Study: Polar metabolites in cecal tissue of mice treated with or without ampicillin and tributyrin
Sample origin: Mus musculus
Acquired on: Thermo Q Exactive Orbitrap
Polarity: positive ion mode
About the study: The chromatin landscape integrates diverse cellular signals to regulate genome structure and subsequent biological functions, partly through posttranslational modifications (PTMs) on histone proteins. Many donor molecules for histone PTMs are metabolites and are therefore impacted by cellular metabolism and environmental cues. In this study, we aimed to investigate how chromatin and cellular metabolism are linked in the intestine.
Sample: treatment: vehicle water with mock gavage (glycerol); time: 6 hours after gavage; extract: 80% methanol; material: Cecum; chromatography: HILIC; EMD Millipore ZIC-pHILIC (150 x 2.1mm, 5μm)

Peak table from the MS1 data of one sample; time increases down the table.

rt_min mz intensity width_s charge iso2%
13.04 684.237 2.0e5 11 - -
13.04 600.267 8.9e4 13 1 -
13.08 493.153 2.9e5 17 - -
13.08 487.198 2.6e5 20 1 -
13.08 463.180 1.2e5 15 2 -
13.08 799.332 8.0e4 11 1 -
13.08 492.156 7.1e4 15 - -
13.11 786.163 5.0e5 15 1 9
13.11 580.285 1.3e5 17 1 -
13.16 249.156 4.8e5 19 - -
13.16 87.055 2.8e5 11 - -
13.17 542.232 2.7e5 19 1 -
13.17 782.387 2.3e5 11 1 7
13.17 673.301 1.3e5 17 1 -
13.20 804.369 8.3e4 15 1 -
13.23 656.354 2.0e5 13 1 5
13.23 787.423 1.3e5 11 1 7
13.26 264.143 6.1e5 17 - -
13.26 588.110 2.2e5 13 1 5
13.26 678.337 1.4e5 9 1 4
13.26 809.406 1.4e5 9 1 8
13.26 825.379 1.1e5 11 1 12
13.26 694.310 7.4e4 9 1 14
13.26 547.253 7.2e4 11 1 24
13.29 454.252 6.8e4 19 1 -
13.32 115.050 5.9e5 24 - -
13.38 59.060 3.0e5 8 - -
13.38 87.055 2.4e5 10 - -
13.38 60.081 1.8e5 11 - -
13.42 343.164 6.3e5 13 - -
13.42 217.129 5.9e5 13 - -
13.42 83.060 3.5e5 297 - -
13.42 91.052 3.2e5 15 - -
13.45 174.076 5.1e5 12 - -
13.45 167.093 4.9e5 532 - -
13.45 202.082 4.5e5 12 - -
13.45 241.129 3.7e5 8 - -
13.45 151.035 2.5e5 25 - -
13.45 276.144 1.4e5 10 - -
13.45 323.039 1.3e5 8 - -
13.45 450.214 1.1e5 11 1 -
13.45 530.305 6.9e4 11 1 -
13.48 131.082 7.4e5 13 - -
13.48 250.051 4.5e5 13 - -
13.48 95.060 3.2e5 25 - -
13.48 249.144 3.1e5 12 - -
13.48 234.077 3.0e5 23 - -
13.48 271.128 2.6e5 13 - -
13.48 107.065 2.2e5 12 - -
13.48 177.102 1.8e5 15 - -
13.48 260.114 1.5e5 10 - -
13.48 257.090 1.5e5 8 - -
13.48 348.176 1.3e5 12 - -
13.48 270.119 1.2e5 10 - -
13.48 107.070 7.1e4 12 - -
13.51 144.982 2.7e5 12 - -
13.51 122.081 2.6e5 31 - -
13.51 84.044 2.2e5 17 - -
13.51 160.076 1.8e5 29 - -
13.51 111.055 1.6e5 33 - -
13.51 224.113 1.6e5 31 - -
13.51 146.980 1.3e5 10 - -
13.51 58.065 1.2e5 12 - -
13.51 178.107 1.0e5 8 - -
13.51 87.055 8.7e4 15 - -
13.54 140.034 6.4e5 21 - -
13.54 56.050 3.9e5 23 - -
13.54 188.092 3.2e5 15 - -
13.54 155.045 1.8e5 13 - -
13.54 121.062 1.5e5 10 - -
13.54 260.124 1.5e5 12 - -
13.54 261.055 1.5e5 13 - -
13.54 125.071 1.4e5 36 - -
13.54 114.055 1.1e5 29 - -
13.54 213.094 6.5e4 8 - -
13.58 136.062 6.5e5 23 - -
13.58 116.070 4.9e5 29 - -
13.58 229.118 3.5e5 27 - -
13.58 226.082 1.6e5 13 - -
13.58 191.164 1.5e5 40 - -
13.58 150.112 1.3e5 33 - -
13.58 151.096 1.1e5 31 - -
13.58 226.180 9.3e4 23 - -
13.58 124.072 9.3e4 12 - -
13.58 284.124 8.4e4 13 - -
13.58 153.033 8.1e4 12 - -
13.58 112.076 8.1e4 19 - -
13.58 238.155 7.8e4 15 - -
13.58 167.013 7.6e4 27 - -
13.58 293.134 6.8e4 21 - -
13.61 143.045 2.6e5 15 - -
13.61 269.039 2.6e5 15 - -
13.61 194.033 1.5e5 21 - -
13.61 232.093 1.3e5 15 - -
13.61 99.055 1.0e5 31 - -
13.64 114.091 5.0e5 57 - -
13.64 112.087 4.7e5 36 - -
13.64 276.196 3.7e5 34 1 -
13.64 180.086 3.4e5 21 - -
13.64 61.040 3.4e5 17 - -
